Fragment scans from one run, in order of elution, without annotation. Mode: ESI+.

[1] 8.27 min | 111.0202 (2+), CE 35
88.5029/100 116.9616/45 42.0337/22 100.0108/20 43.0177/16 79.4976/14 88.0040/13 115.9637/9 75.9351/9 55.0540/7 97.5081/7 134.9721/5 97.0092/4 113.9632/4

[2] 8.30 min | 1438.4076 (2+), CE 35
120.0803/100 416.2133/99 129.1017/95 178.2886/94 136.0752/71 288.1550/69 169.0966/47 1438.3973/40 248.1236/39 141.1018/34 270.1442/33 147.0759/30 440.2131/26 1543.4265/26

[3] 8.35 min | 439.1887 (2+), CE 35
351.1718/100 342.1665/50 351.6731/43 308.1354/43 127.0351/29 342.6679/21 308.6368/15 273.6189/9 188.5918/8 83.0853/6 546.2306/6 194.5917/6 392.2079/5 175.5839/5

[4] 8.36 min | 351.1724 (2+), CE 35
342.1665/100 127.0351/84 308.1354/64 342.6678/58 70.0397/54 308.6370/30 351.1721/28 175.5839/15 188.5918/15 194.5917/13 273.6189/10 392.2080/10 203.0924/7 338.1605/7

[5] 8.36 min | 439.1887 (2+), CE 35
351.1719/100 351.6733/66 342.1667/58 308.1357/46 127.0353/36 342.6681/33 308.6371/22 352.1746/15 188.5920/9 175.5842/8 343.1697/8 273.6191/8 546.2301/7 392.2078/7

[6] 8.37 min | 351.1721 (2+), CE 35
342.1670/100 127.0353/87 308.1359/65 70.0399/54 342.6683/35 351.1722/26 308.6373/20 175.5843/17 188.5921/13 194.5921/12 343.1697/10 392.2083/10 273.6194/10 338.1610/7

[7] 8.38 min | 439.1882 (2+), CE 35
351.6732/100 342.6679/51 352.1744/36 308.6369/35 127.0351/29 351.1717/20 343.1693/16 308.1355/13 309.1382/10 342.1665/9 274.1205/6 128.0384/6 352.6758/6 547.2336/5

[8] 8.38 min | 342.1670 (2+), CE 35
127.0353/100 342.1666/89 308.1357/76 85.0283/65 70.0399/61 308.6370/35 175.5842/17 188.5921/15 273.6192/15 194.5920/12 392.2078/9 314.1356/8 203.0926/8 69.0698/7

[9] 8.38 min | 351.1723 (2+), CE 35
342.6680/100 127.0353/56 308.6371/56 70.0399/39 343.1694/20 128.0386/14 309.1384/10 274.1206/9 308.1356/8 189.0936/7 175.5843/7 195.0935/7 176.0857/6 393.2110/6

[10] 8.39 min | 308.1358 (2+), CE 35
127.0350/100 308.1355/99 70.0397/58 273.6188/21 175.5838/20 188.5917/14 392.2078/12 203.0923/10 194.5916/9 338.1605/7 148.0753/7 215.0923/6 141.0142/6 119.0725/5

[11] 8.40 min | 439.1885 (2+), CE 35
352.1748/100 343.1695/41 309.1382/30 127.0350/30 351.6735/29 342.6675/23 178.2897/22 352.6765/21 308.6370/21 351.1719/16 308.1349/11 128.0383/11 343.6713/10 342.1667/7

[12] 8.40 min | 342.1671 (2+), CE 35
127.0351/100 342.1664/85 308.1356/77 70.0397/67 85.0282/57 308.6370/26 175.5841/18 188.5918/17 194.5917/14 273.6189/12 141.0143/9 392.2076/9 338.1607/8 203.0924/8

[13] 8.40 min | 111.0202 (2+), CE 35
88.5029/100 116.9616/43 100.0108/20 42.0337/19 79.4976/13 88.0040/9 43.0177/9 75.9351/7 97.5081/5 115.9637/5 134.9720/5 55.0540/4 93.9456/3 97.0092/3

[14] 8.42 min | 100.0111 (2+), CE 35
56.0493/100 44.0129/89 43.0177/77 55.0540/69 178.2897/67 58.0285/46 72.0442/38 55.0176/32 82.0648/31 72.0806/23 69.0333/19 83.0125/17 41.0385/16 44.0494/16

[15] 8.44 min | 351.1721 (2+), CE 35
342.1665/100 127.0353/84 308.1356/62 342.6680/61 70.0399/53 351.1734/30 308.6371/28 175.5841/14 188.5920/14 194.5919/11 273.6192/9 392.2079/8 69.0698/6 338.1602/6

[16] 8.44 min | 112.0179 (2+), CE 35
88.5029/100 116.9616/46 100.0108/20 42.0337/17 75.9351/9 79.4976/9 97.5081/7 134.9721/6 89.0046/4 89.0016/3 93.9456/3 58.9324/2 149.6093/2 102.9458/2

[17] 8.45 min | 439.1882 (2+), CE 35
351.1717/100 342.1664/49 351.6730/42 308.1354/36 127.0352/26 342.6679/20 83.0854/20 308.6371/13 263.1274/10 281.1380/10 273.6188/8 175.1116/8 175.5842/6 421.1489/6

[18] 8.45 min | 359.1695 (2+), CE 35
70.0397/100 350.1638/83 127.0350/71 359.1692/68 350.6653/40 178.2889/39 316.1326/36 338.1606/27 179.0663/25 308.1357/23 335.1587/22 341.1584/19 207.0611/18 406.2235/17

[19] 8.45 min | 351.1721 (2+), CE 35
342.1664/100 127.0351/68 308.1354/59 70.0398/44 351.1740/37 342.6679/33 308.6369/19 188.5919/12 175.5841/12 194.5917/10 343.1692/9 392.2076/8 273.6188/8 314.1353/7

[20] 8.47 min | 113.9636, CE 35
71.0288/100 80.0341/16 42.0337/14 62.0236/12 82.0135/8 58.9976/7 40.9871/6 44.0493/5 41.0384/4 43.0177/3 100.0240/3 44.0129/2 68.0492/2 91.0009/2

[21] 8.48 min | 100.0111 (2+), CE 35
56.0493/100 178.2921/74 43.0177/70 44.0129/66 55.0540/59 178.2821/32 58.0285/29 72.0441/28 82.0648/26 44.0493/23 72.0805/23 50.7254/23 55.0177/22 41.0385/18

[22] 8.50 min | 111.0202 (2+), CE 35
88.5029/100 116.9615/47 100.0108/24 42.0337/21 97.5081/12 75.9351/9 43.0177/7 134.9720/7 88.0040/6 79.4976/5 115.9637/4 97.0092/4 93.9456/3 55.0540/3

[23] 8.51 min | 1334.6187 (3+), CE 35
149.6146/100 138.0545/89 149.6041/69 149.6244/67 120.0803/55 129.1017/46 1371.9949/43 204.0859/42 416.2135/40 1368.6143/40 136.0752/38 149.5942/37 1400.0770/36 149.6339/35

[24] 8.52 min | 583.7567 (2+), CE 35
297.1230/100 298.1263/17 299.1385/7 565.2429/3 585.2585/3 269.1276/2 279.1122/2 523.2330/2 253.1329/2

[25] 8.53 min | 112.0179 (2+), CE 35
88.5029/100 116.9616/49 100.0108/23 42.0337/17 97.5081/12 75.9351/10 134.9721/7 89.0045/5 79.4976/5 93.9456/4 58.9324/3 89.0015/2

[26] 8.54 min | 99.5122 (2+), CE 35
56.0493/100 43.0177/79 44.0129/65 55.0540/61 149.6184/53 149.6079/50 149.6281/32 58.0285/32 149.5980/28 82.0649/24 55.0176/21 72.0440/20 72.0806/17 44.0494/16

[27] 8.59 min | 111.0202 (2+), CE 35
88.5028/100 116.9615/52 42.0337/20 100.0108/19 79.4976/15 75.9351/11 43.0177/6 97.5081/6 88.0039/6 134.9721/6 115.9637/5 93.9456/4 58.9324/3 55.0540/3

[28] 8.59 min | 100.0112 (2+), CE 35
56.0492/100 44.0129/70 178.2903/67 55.0540/51 43.0176/47 58.0285/31 55.0176/30 82.0648/28 72.0805/28 72.0441/25 44.0494/17 58.0649/16 77.0417/15 75.0260/11

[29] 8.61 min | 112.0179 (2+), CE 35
88.5029/100 116.9616/49 100.0108/23 42.0337/20 97.5081/14 75.9351/10 134.9721/8 89.0046/4 79.4976/4 93.9456/3 58.9324/3 149.6108/2 102.9459/2 89.0015/2

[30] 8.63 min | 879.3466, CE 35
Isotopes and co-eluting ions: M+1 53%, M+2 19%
337.0953/100 599.2150/86 355.1058/26 319.0847/21 227.0225/12 209.0117/8 185.0483/6 203.0587/6 360.1114/4 191.0013/3 245.0328/3 293.1059/2

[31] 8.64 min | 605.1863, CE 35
325.1019/100 175.1114/27 217.1218/10 135.0436/7 83.0852/7 184.0732/5 605.1867/4 559.1801/4 133.0645/3 449.1083/2 343.0981/2

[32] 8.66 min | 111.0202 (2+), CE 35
88.5029/100 116.9615/47 100.0108/23 42.0337/18 79.4976/10 75.9351/9 97.5081/7 134.9721/6 88.0040/6 43.0177/6 115.9637/4 93.9456/4 97.0092/2 58.9324/2

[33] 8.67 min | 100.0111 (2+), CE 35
56.0492/100 55.0540/74 43.0177/70 44.0129/70 58.0285/41 82.0648/35 178.2926/32 55.0176/31 72.0441/28 72.0806/21 42.0337/20 58.0650/17 50.7255/16 81.0695/16

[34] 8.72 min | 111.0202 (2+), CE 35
88.5029/100 116.9616/50 100.0108/29 42.0337/21 97.5081/19 75.9351/10 134.9721/10 43.0177/5 97.0093/4 88.0040/3 115.9637/3 58.9324/3 79.4975/3 93.9456/3

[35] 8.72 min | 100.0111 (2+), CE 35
56.0492/100 55.0540/95 43.0177/91 44.0129/82 58.0285/56 178.2836/53 72.0805/40 42.0337/38 72.0441/38 82.0647/36 178.2937/36 55.0177/36 58.0649/35 77.0415/23

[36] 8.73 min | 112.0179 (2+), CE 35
88.5028/100 116.9615/51 100.0108/29 97.5081/19 42.0337/19 75.9351/11 134.9721/10 89.0045/5 93.9456/3 58.9324/3 79.4975/3 149.6127/2 157.9879/2 89.0015/2

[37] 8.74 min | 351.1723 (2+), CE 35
342.1664/100 127.0350/86 308.1353/64 342.6678/61 70.0397/53 308.6367/32 351.1719/27 175.5839/15 188.5917/14 194.5916/13 273.6188/11 392.2077/9 203.0923/7 338.1605/7

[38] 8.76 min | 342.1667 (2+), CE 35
127.0350/100 342.1663/76 308.1354/70 70.0397/60 308.6367/29 175.5838/18 188.5916/14 273.6187/12 194.5916/12 392.2075/9 314.1353/9 203.0924/8 148.0753/7 338.1604/7

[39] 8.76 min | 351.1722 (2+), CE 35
342.6677/100 127.0350/58 308.6367/52 70.0397/41 343.1691/22 128.0383/14 309.1381/11 308.1353/9 274.1204/8 189.0933/7 176.0855/6 393.2105/6 314.6367/6 195.0931/5

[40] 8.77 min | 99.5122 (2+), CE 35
56.0493/100 43.0177/95 55.0540/78 44.0129/78 58.0285/63 178.2925/36 44.0493/28 72.0442/28 72.0804/27 83.0124/27 55.0176/26 82.0649/26 58.0648/23 178.2827/22

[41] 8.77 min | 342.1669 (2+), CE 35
127.0350/100 342.1663/85 308.1353/74 70.0397/61 308.6367/26 175.5839/15 188.5916/14 194.5916/13 273.6187/13 392.2075/9 203.0923/8 314.1352/8 69.0696/7 240.2318/7

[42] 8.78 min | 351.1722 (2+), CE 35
343.1692/100 127.0351/43 309.1383/39 70.0398/38 128.0385/18 343.6706/14 178.2836/13 308.6364/12 178.2938/10 176.0857/6 189.0931/5 274.6217/4 309.6390/4 315.1381/4

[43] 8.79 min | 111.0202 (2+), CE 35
88.5029/100 116.9615/51 100.0108/21 42.0337/20 97.5081/10 75.9351/9 134.9720/6 79.4975/5 88.0040/5 43.0177/4 93.9456/3 115.9637/3 58.9324/3

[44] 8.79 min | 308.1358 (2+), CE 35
127.0349/100 308.1353/82 70.0396/53 175.5838/24 273.6187/21 188.5915/17 178.2912/16 194.5914/13 203.0923/12 392.2075/11 220.9058/10 128.0382/10 338.1602/10 202.8949/8

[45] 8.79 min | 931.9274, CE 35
86.0962/100 110.0710/92 129.1022/80 84.0441/77 84.0805/68 546.4760/57 732.3110/57 699.6505/56 490.5404/54 532.7494/52 149.8308/51 96.9903/50 148.9066/49 151.0531/49

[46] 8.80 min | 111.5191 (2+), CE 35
88.5029/100 116.9616/49 100.0109/25 42.0337/19 97.5082/11 75.9351/9 134.9721/8 79.4976/4 89.0046/4 93.9456/3 88.0040/3 43.0177/3 115.9638/2 97.0093/2

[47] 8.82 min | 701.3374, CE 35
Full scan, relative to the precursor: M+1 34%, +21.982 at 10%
184.0733/100 701.3364/23 86.0962/11 344.1454/8 127.0353/8 124.9996/6 683.3247/6 278.1098/5 370.1609/5 203.0926/4 614.2941/4 148.0755/4 174.0912/3 546.2314/3

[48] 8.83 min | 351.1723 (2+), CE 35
342.1664/100 127.0351/77 308.1354/57 342.6678/54 70.0397/49 351.1729/29 308.6368/26 175.5839/13 188.5918/11 194.5917/11 273.6187/9 392.2078/9 69.0696/7 546.2304/5

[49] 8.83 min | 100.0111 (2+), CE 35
56.0493/100 43.0177/87 44.0129/69 178.2885/63 55.0540/61 58.0285/36 55.0176/36 72.0441/30 82.0649/30 72.0805/23 44.0493/23 50.7256/17 58.0650/16 68.9945/15

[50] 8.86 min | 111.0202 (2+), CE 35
88.5028/100 100.0108/64 116.9615/55 97.5081/40 134.9720/28 42.0337/28 75.9351/12 157.9880/9 97.0092/6 43.0177/5 93.9456/4 115.9636/4 79.4974/4 58.9324/3

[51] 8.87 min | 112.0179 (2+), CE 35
88.5028/100 116.9615/54 100.0108/31 42.0337/19 97.5081/18 75.9351/10 134.9720/10 89.0045/4 93.9456/3 58.9324/3 157.9880/3 79.4975/2 100.5125/2 85.9432/2

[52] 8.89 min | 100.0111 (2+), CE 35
56.0492/100 55.0540/79 44.0129/69 43.0177/67 178.2864/62 82.0648/41 72.0805/41 58.0285/40 72.0442/38 55.0176/26 58.0650/22 42.0337/20 83.0126/20 44.0494/19

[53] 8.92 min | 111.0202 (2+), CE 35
88.5028/100 100.0108/73 116.9615/61 97.5081/41 42.0336/30 134.9720/30 75.9350/12 157.9879/11 43.0176/5 115.9636/4 93.9455/4 97.0091/4 79.4974/4 58.9324/4

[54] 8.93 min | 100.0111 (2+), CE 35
43.0176/100 55.0540/95 56.0492/94 44.0129/69 82.0648/37 55.0176/34 58.0285/34 178.2864/33 72.0440/32 72.0805/30 44.0494/24 42.0337/23 58.0650/20 83.0852/17

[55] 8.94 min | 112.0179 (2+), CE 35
88.5029/100 116.9616/55 100.0108/33 42.0337/22 97.5081/19 75.9351/11 134.9720/11 89.0045/4 93.9456/4 157.9879/3 58.9324/3 79.4975/3 102.9459/2

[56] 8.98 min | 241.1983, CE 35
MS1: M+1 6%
75.0258/100 93.0363/70 116.0522/7 241.1976/4 115.0569/4 95.0852/3 81.0695/3 43.0177/3 59.0309/3 62.9894/2 67.0539/2 55.0540/2

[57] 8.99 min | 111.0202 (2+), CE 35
88.5030/100 100.0109/71 116.9617/62 97.5082/40 42.0337/33 134.9723/31 75.9352/13 157.9884/12 43.0177/4 93.9457/4 97.0093/4 79.4975/4 58.9325/3 115.9638/3

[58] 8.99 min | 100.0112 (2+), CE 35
56.0493/100 55.0540/91 43.0177/89 44.0129/75 178.2872/55 72.0805/47 82.0649/45 55.0176/44 58.0285/39 72.0442/27 44.0494/26 58.0649/24 50.7255/23 42.0337/20

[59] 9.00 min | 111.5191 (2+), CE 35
88.5029/100 116.9616/52 100.0109/30 42.0337/22 97.5081/17 75.9351/10 134.9721/10 111.5188/4 93.9456/3 89.0046/3 157.9880/3 58.9324/2 43.0177/2 97.0092/2

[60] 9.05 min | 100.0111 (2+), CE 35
56.0492/100 43.0176/85 55.0540/83 178.2857/82 44.0129/81 58.0285/46 82.0648/36 55.0176/35 72.0805/35 72.0441/30 44.0494/24 178.2951/23 83.0854/22 50.7256/19

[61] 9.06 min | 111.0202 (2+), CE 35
88.5030/100 100.0109/78 116.9617/69 97.5082/43 134.9723/33 42.0337/32 157.9883/14 75.9351/14 58.9324/5 43.0177/4 93.9457/4 97.0093/4 79.4975/4 115.9638/3

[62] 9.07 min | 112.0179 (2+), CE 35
88.5029/100 116.9615/56 100.0108/34 42.0337/23 97.5081/19 134.9720/12 75.9351/12 89.0045/4 157.9880/4 58.9324/3 93.9456/3 79.4974/2 102.9459/2

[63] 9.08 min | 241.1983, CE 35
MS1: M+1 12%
75.0258/100 93.0363/68 116.0523/7 115.0569/4 241.1978/3 59.0309/3 43.0177/2 62.9894/2

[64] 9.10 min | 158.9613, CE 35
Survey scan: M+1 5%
76.9326/100 117.9590/36 94.9431/30 55.9341/22 59.9299/13 72.9368/10 75.9349/6 75.0257/6 72.0440/5 72.0805/5 91.0537/5 57.0696/4 41.0384/4 46.0286/4

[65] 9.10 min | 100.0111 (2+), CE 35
56.0493/100 55.0540/83 43.0177/82 44.0129/70 178.2920/68 58.0285/54 42.0337/37 72.0441/35 72.0804/34 55.0176/30 82.0648/28 44.0210/27 178.2826/23 58.0649/20

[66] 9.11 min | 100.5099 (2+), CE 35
60.0442/100 43.0177/48 59.0602/16 42.0337/10 55.0540/8 56.0493/7 44.0129/4 72.0805/3 58.0285/3 55.0176/3

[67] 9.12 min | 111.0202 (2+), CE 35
88.5030/100 100.0109/77 116.9617/65 97.5082/41 134.9723/34 42.0337/31 75.9351/13 157.9883/13 93.9457/4 58.9324/4 115.9639/4 97.0093/4 43.0177/3 79.4975/3

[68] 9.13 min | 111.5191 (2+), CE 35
88.5030/100 100.0110/76 116.9617/73 97.5082/39 134.9723/38 42.0337/32 111.5189/24 75.9352/15 157.9883/14 93.9457/5 58.9324/4 97.0093/4 89.0046/4 115.9639/4

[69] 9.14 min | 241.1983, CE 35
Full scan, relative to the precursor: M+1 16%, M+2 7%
75.0258/100 93.0363/71 116.0523/8 241.1977/4 115.0570/4 59.0309/3 77.0414/3 62.9894/2

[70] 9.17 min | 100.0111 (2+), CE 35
178.2878/100 43.0177/81 56.0492/73 55.0540/69 44.0129/36 58.0285/33 72.0441/29 72.0805/26 42.0337/21 58.0649/19 82.0649/17 55.0177/16 44.0493/14 44.0210/12

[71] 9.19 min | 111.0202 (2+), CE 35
88.5028/100 100.0108/77 116.9615/71 97.5081/40 134.9720/36 42.0337/32 75.9351/16 157.9879/13 93.9456/5 58.9324/4 115.9637/3 43.0177/3 79.4974/3 97.0092/3

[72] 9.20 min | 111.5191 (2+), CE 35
88.5028/100 100.0108/70 116.9615/70 97.5081/36 134.9720/33 42.0337/31 111.5188/23 157.9879/14 75.9351/14 93.9456/5 58.9324/4 100.5125/4 89.0045/4 79.4974/4

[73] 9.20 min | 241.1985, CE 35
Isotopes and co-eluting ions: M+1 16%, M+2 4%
75.0258/100 93.0363/67 116.0522/7 115.0569/4 241.1977/4 59.0309/3

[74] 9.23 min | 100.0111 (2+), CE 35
43.0177/100 56.0492/100 178.2924/91 55.0540/82 44.0129/58 58.0285/56 178.2823/50 42.0336/42 72.0805/36 72.0441/32 82.0648/31 55.0176/28 44.0493/28 58.0649/22

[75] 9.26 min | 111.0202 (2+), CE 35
88.5029/100 100.0109/77 116.9617/72 97.5082/36 134.9722/35 42.0337/33 157.9883/16 75.9351/15 58.9324/4 93.9456/4 115.9638/3 79.4975/3 97.0093/3 43.0177/3

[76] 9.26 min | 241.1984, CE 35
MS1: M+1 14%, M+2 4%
75.0258/100 93.0363/69 116.0522/8 115.0569/5 241.1975/4 59.0309/3 77.0414/2

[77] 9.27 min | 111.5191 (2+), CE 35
88.5029/100 116.9615/64 100.0108/37 42.0337/26 97.5081/23 134.9720/13 75.9351/12 157.9880/5 111.5188/5 89.0045/3 93.9456/3 58.9324/3 115.9637/2

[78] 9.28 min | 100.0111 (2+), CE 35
43.0177/100 55.0540/90 56.0492/75 44.0129/54 72.0805/33 58.0285/31 42.0337/31 72.0441/31 44.0493/30 77.0415/25 82.0649/22 41.0384/21 58.0650/20 178.2892/19

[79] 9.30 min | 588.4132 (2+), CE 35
89.0593/100 133.0854/67 145.1218/33 177.1117/28 588.4115/20 147.1011/15 101.0957/14 189.1480/12 203.1637/12 87.0437/12 103.0749/12 191.1272/12 159.1375/10 117.0905/10

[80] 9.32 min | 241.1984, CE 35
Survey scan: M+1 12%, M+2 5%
75.0258/100 93.0363/70 116.0522/8 115.0570/4 241.1977/4 59.0309/3 55.0540/2 62.9894/2

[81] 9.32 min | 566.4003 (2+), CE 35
89.0594/100 133.0855/45 145.1219/33 177.1118/17 87.0437/16 101.0957/13 191.1273/11 103.0750/10 566.3992/10 178.2906/10 203.1637/10 159.1375/9 101.0594/9 189.1482/9

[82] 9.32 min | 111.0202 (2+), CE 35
88.5029/100 100.0109/80 116.9617/73 97.5082/38 134.9723/37 42.0337/32 157.9883/16 75.9352/15 93.9457/5 58.9324/5 79.4975/4 115.9638/3 97.0093/3 91.0055/3

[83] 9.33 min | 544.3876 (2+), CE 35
89.0594/100 184.0731/87 133.0856/38 145.1220/31 177.1119/16 104.1067/14 101.0958/14 87.0438/13 103.0750/11 189.1483/11 178.2854/11 191.1275/11 147.1012/10 131.1064/10

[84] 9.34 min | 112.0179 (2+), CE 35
88.5029/100 116.9615/58 100.0108/36 42.0337/23 97.5081/17 134.9720/14 75.9351/12 157.9880/4 89.0045/4 58.9324/3 93.9456/3 79.4975/2

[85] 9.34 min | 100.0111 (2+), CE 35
43.0176/100 55.0540/92 56.0492/72 44.0129/70 42.0336/40 72.0441/36 58.0284/34 72.0805/28 82.0648/28 58.0649/25 178.2884/25 77.0415/24 55.0176/22 44.0493/21

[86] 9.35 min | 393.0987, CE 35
135.0436/100 370.0812/13 352.0709/9 320.0448/5 338.0553/4 55.0540/4 209.9717/3 83.0852/3 136.0469/3 125.0593/2 210.9793/2

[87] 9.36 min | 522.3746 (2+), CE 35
184.0732/100 104.1068/66 89.0596/29 504.3442/12 86.0963/12 133.0858/11 145.1222/11 101.0959/5 177.1122/4 147.1015/4 189.1485/4 124.9997/4 87.0440/4 159.1378/3

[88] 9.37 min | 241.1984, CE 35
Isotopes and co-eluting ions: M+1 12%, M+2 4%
93.0363/100 75.0258/93 116.0522/27 115.0570/6 241.1976/5 62.9894/3 77.0414/3 59.0309/2

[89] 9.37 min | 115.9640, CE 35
75.0258/100 93.0363/79 70.0648/24 62.9894/21 72.0276/17 46.9946/12 44.9789/9 80.9999/7 43.0177/5 42.0336/4 81.0328/4 71.0288/2 60.0023/2

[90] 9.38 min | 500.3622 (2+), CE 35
89.0594/100 145.1219/38 133.0855/37 101.0957/17 189.1480/13 147.1011/12 103.0749/12 191.1273/12 177.1117/11 203.1637/10 87.0437/9 131.1062/9 159.1375/8 101.0594/8

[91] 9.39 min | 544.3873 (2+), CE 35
184.0732/100 89.0595/47 133.0856/25 159.1377/12 177.1120/9 103.0750/9 104.1067/8 145.1221/8 87.0438/7 86.0962/6 147.1012/6 203.1640/5 101.0959/5 149.6179/5

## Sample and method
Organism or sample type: Homo sapiens
Instrument: Thermo Orbitrap Fusion Lumos Tribrid
Clinical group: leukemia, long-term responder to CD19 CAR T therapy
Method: reversed-phase positive
Material: bone marrow serum
Treatment: CD19 CAR T cell therapy
Time: day 28 after CAR T infusion
Sample: sample source: Bone marrow serum
Project: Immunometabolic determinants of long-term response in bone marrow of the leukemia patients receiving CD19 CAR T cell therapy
